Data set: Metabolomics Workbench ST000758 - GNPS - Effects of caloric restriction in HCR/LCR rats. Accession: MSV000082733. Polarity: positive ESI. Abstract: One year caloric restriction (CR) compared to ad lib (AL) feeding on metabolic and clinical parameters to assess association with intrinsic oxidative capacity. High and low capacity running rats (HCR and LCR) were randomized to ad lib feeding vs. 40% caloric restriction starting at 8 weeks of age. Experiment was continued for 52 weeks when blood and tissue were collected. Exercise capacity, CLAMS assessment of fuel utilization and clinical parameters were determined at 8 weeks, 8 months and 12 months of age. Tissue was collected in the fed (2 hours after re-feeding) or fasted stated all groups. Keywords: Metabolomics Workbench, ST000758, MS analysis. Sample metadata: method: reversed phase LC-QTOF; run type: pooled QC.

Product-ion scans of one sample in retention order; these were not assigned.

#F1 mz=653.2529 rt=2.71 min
m/e	RA
184.0727	13
525.1807	7
581.2411	35
635.3045	5
636.2906	87
637.3033	100

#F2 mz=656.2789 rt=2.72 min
m/e	RA
526.1829	5
527.1860	8
582.2460	13
583.2487	36
638.3083	8
639.3098	100

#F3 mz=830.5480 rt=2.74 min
m/e	RA
184.0729	11
531.2706	4
532.2762	5
549.3060	1
581.2438	2
582.2465	1
637.3053	7
638.3120	3
656.7836	1
665.7859	1
712.4542	2
735.2667	1
776.5254	1
791.9114	5
792.3978	1
794.5338	6
800.4237	8
800.9174	1
812.5436	19
830.5523	100

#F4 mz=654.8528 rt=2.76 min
m/e	RA
337.0238	8
393.0860	8
469.1174	4
525.1797	22
526.1831	4
581.2412	70
582.2457	16
637.3030	100
638.3092	46

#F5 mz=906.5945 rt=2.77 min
m/e	RA
184.0700	6
270.2788	100
376.3153	8
553.2591	5
581.2397	13
637.3038	40
654.3280	3
846.5840	10
870.5636	7
888.5594	17
888.6001	5
903.6535	4

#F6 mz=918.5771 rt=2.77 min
m/e	RA
282.2789	3
525.1820	4
581.2406	26
637.3047	100
918.5743	77

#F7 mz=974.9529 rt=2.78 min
m/e	RA
337.2538	5
338.2906	3
581.2446	15
637.3043	100
638.3071	27
638.3432	4
639.3154	24
640.3140	9
641.3110	3
643.3322	6
644.3119	8
654.3314	23
655.3349	10
656.3428	10
659.2838	60
662.3298	4
974.9616	60

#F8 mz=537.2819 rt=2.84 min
m/e	RA
104.1036	2
135.0646	7
135.0826	2
211.0268	1
269.1376	19
282.0575	7
287.1434	6
306.8269	2
403.1998	25
403.2177	16
416.9415	3
520.1413	8
537.2834	100

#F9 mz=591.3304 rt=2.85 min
m/e	RA
59.0621	28
60.0661	5
60.0816	2
119.0870	5
135.0781	8
177.1273	12
177.1554	1
367.3221	3
532.2830	15
591.3330	100

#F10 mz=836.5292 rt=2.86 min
m/e	RA
184.0736	72
185.0715	5
397.1983	5
524.3616	6
531.2664	9
531.2900	8
553.2551	21
554.2605	52
555.2656	100
559.4395	17
560.3405	6
653.4763	18
712.3099	9
736.4564	9
745.3357	19
777.4669	7
777.5074	7
800.5027	8
800.5448	12
800.5672	56
818.5268	96
818.5566	33
818.5928	21
819.3824	32
819.4027	19
833.8530	14

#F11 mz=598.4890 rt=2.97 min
m/e	RA
59.0626	13
89.0612	5
133.0860	4
177.1179	1
184.0706	1
242.2429	2
269.1353	1
270.1387	1
299.2915	3
309.1972	2
316.3018	1
371.2410	4
383.3333	1
397.2867	2
404.2150	6
456.1390	7
474.1543	1
537.2822	3
538.2879	17
539.2608	1
553.3395	1
556.2952	5
581.3484	2
581.4592	29
596.3970	4
598.4887	100

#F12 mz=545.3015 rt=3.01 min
m/e	RA
165.0306	4
183.0415	14
229.0005	31
379.1061	13
425.2520	4
435.1691	100
485.2715	3

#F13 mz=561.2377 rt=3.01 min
m/e	RA
102.1265	1
271.1737	1
501.1973	1
502.2769	2
502.3112	8
543.4069	1
561.2332	100

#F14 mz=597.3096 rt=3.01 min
m/e	RA
59.0625	9
269.1325	4
403.2109	4
455.1331	15
473.1510	4
537.2830	37
555.2713	3
597.3068	100

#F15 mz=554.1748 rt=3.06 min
m/e	RA
207.0323	5
223.0634	23
266.9988	15
281.0485	18
285.0063	3
297.0810	6
299.0583	6
341.0211	4
355.0691	81
371.1012	100
420.1819	7
519.1387	7
537.1503	7
554.1745	22

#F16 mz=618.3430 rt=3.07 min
m/e	RA
88.0732	5
88.0827	4
88.1126	100
435.1851	3
531.2719	38
583.4230	9
616.3663	4

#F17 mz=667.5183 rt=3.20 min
m/e	RA
309.2093	17
323.2248	18
327.2220	7
341.2364	10
345.2289	1
359.2454	1
383.2473	5
401.2555	1
607.4951	23
625.5042	3
667.5167	100

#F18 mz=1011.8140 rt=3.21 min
m/e	RA
309.2099	5
635.4921	4
653.5027	4
667.5184	100
685.5287	6
727.5419	16
1011.8107	87

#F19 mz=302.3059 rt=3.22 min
m/e	RA
57.0715	7
69.0702	2
173.0938	2
267.2013	33
267.2369	12
285.2431	17
285.2842	15
285.3061	11
302.3089	100

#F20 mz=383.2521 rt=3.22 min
m/e	RA
323.2255	100
341.2354	47
359.2478	5
383.2549	39

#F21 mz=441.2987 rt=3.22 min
m/e	RA
109.1026	2
119.0853	3
135.0838	8
137.0942	28
149.1339	7
152.9996	3
177.1285	16
191.1389	7
193.1523	4
201.1279	5
219.1391	11
247.1613	2
321.3732	4
323.2249	54
341.2154	2
341.2379	14
367.2263	8
381.2729	11
383.2578	8
385.2404	9
406.2570	2
413.3166	5
423.2841	11
424.3804	3
441.2986	100

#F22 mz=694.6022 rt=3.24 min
m/e	RA
184.0722	4
219.1781	4
350.3069	100
367.2816	3
579.5357	17
694.5948	22

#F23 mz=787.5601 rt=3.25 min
m/e	RA
309.2095	17
327.2212	8
383.2446	7
401.2558	6
443.2662	84
461.2760	5
635.4975	5
653.5023	8
667.5182	23
727.5396	40
787.5585	100

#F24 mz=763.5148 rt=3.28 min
m/e	RA
184.0713	1
309.2094	10
327.2185	6
345.2292	1
383.2445	10
401.2608	9
419.2218	6
419.2741	1
419.3455	1
437.2441	2
475.3020	4
478.8104	1
479.3342	1
578.2571	2
579.4507	1
621.4147	1
625.5162	1
635.4882	10
653.5052	15
667.5059	4
690.3565	1
705.4868	2
727.5363	21
728.4545	3
761.0876	2
763.5137	100

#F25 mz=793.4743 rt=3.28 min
m/e	RA
149.0950	16
163.1123	5
184.0757	7
185.0733	3
219.1738	42
264.0601	7
276.0932	4
278.1106	2
304.0954	7
322.0957	5
322.1088	2
340.1137	21
446.1514	3
448.2690	4
449.2744	3
484.2145	7
502.2181	8
558.2811	46
615.4407	2
620.9043	4
621.4091	3
646.3120	2
650.9261	6
664.3190	4
673.5317	7
689.4857	20
691.5361	2
706.5176	6
730.4413	8
733.4706	3
733.5280	8
751.5231	4
758.4481	6
775.5581	13
776.4496	45
793.4807	100

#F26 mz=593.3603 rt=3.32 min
m/e	RA
59.0611	11
91.0582	5
279.2225	32
280.2351	32
307.1070	8
363.1768	100
475.3081	52
534.2798	11
575.3872	23
576.3626	80

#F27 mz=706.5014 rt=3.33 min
m/e	RA
184.0740	13
185.0761	1
185.0857	1
327.2878	5
345.3016	12
362.3264	8
468.2789	2
646.4931	1
704.5095	2
706.4974	100

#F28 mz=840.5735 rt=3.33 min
m/e	RA
184.0729	20
712.4877	4
714.4716	3
804.5465	59
822.5583	71
840.5652	100

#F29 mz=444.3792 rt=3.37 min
m/e	RA
59.0632	56
100.1156	4
310.2170	10
324.2242	21
324.2407	4
341.2416	6
342.2417	6
383.2297	5
384.2549	9
384.2637	3
402.2550	6
427.3087	21
444.3789	100

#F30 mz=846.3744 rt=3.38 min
m/e	RA
119.0847	4
184.0722	17
263.1288	3
279.1227	10
551.2257	9
551.2480	6
647.3937	6
660.4022	3
784.5338	5
786.4902	7
828.5111	6
828.5503	20
828.6066	3
829.3519	100
846.3694	61

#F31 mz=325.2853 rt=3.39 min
m/e	RA
83.0905	4
95.0860	9
163.1575	6
180.1753	15
208.1722	54
226.1781	42
307.2967	16
308.2652	37
308.3044	8
325.2891	100

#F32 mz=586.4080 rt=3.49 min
m/e	RA
119.0849	18
135.0809	7
195.0368	3
273.2512	4
289.2549	9
367.3269	7
435.3088	6
551.3651	3
569.3822	100
586.4136	51

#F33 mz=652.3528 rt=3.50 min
m/e	RA
88.1118	17
184.0740	1
369.2543	1
383.3257	1
635.2910	6
635.3666	3
652.3531	100

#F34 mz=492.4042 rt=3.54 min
m/e	RA
102.1286	100
251.0464	11
307.1109	13
325.2162	4
363.1699	36
419.2353	25
432.2812	4
475.2979	46
492.4072	46

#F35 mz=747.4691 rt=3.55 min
m/e	RA
163.1107	3
177.0914	14
178.0962	6
184.0731	21
276.1003	19
294.1040	5
356.2914	4
382.1401	6
400.1490	7
413.2645	9
414.2681	9
438.2042	10
506.1921	45
544.2442	7
547.3096	3
548.3099	4
562.2541	31
600.2929	5
618.3172	100
674.3798	38
687.3950	4
729.5270	90
730.3365	4
730.3750	4
730.4452	24

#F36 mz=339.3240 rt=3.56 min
m/e	RA
57.0827	7
69.0758	5
83.0893	12
98.9764	79
99.0830	3
114.9620	14
158.9975	100
159.0340	23
177.0057	29
192.9595	9
219.0192	57
219.0409	10
219.0535	10
219.0681	10
222.7958	10
222.9022	7
227.1789	20
237.0239	7
237.0587	7
249.9557	10
256.9622	27
263.3076	11
279.0781	29
305.2824	4

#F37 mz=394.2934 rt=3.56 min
m/e	RA
72.1035	5
89.0635	37
113.1308	3
114.1335	12
133.0871	15
149.0232	47
150.0249	82
151.0302	90
152.0321	66
169.0383	29
177.1094	4
192.9870	12
195.1223	56
227.2044	17
264.1579	14
289.9975	5
377.3261	100

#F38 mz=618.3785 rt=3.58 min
m/e	RA
88.1124	15
149.0225	4
228.1947	1
228.2666	1
355.1686	1
391.2908	1
425.3215	2
425.3404	1
439.3201	2
498.3447	2
531.2692	5
577.1873	4
618.3784	100

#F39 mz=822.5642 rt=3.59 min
m/e	RA
184.0727	21
762.4730	3
786.5302	7
804.5513	94
822.5543	100

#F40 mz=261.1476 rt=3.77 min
m/e	RA
98.9758	100
99.9758	19
102.9669	4
116.9849	13
139.9996	42
141.0077	23
141.0388	19
157.0556	10
158.9956	25
159.0054	10
159.0317	34
159.0490	5
159.9643	10
159.9994	7
160.0330	5
177.0047	16
178.0035	10
178.0158	5
201.0191	17
201.0551	6
220.0211	23
226.1780	12
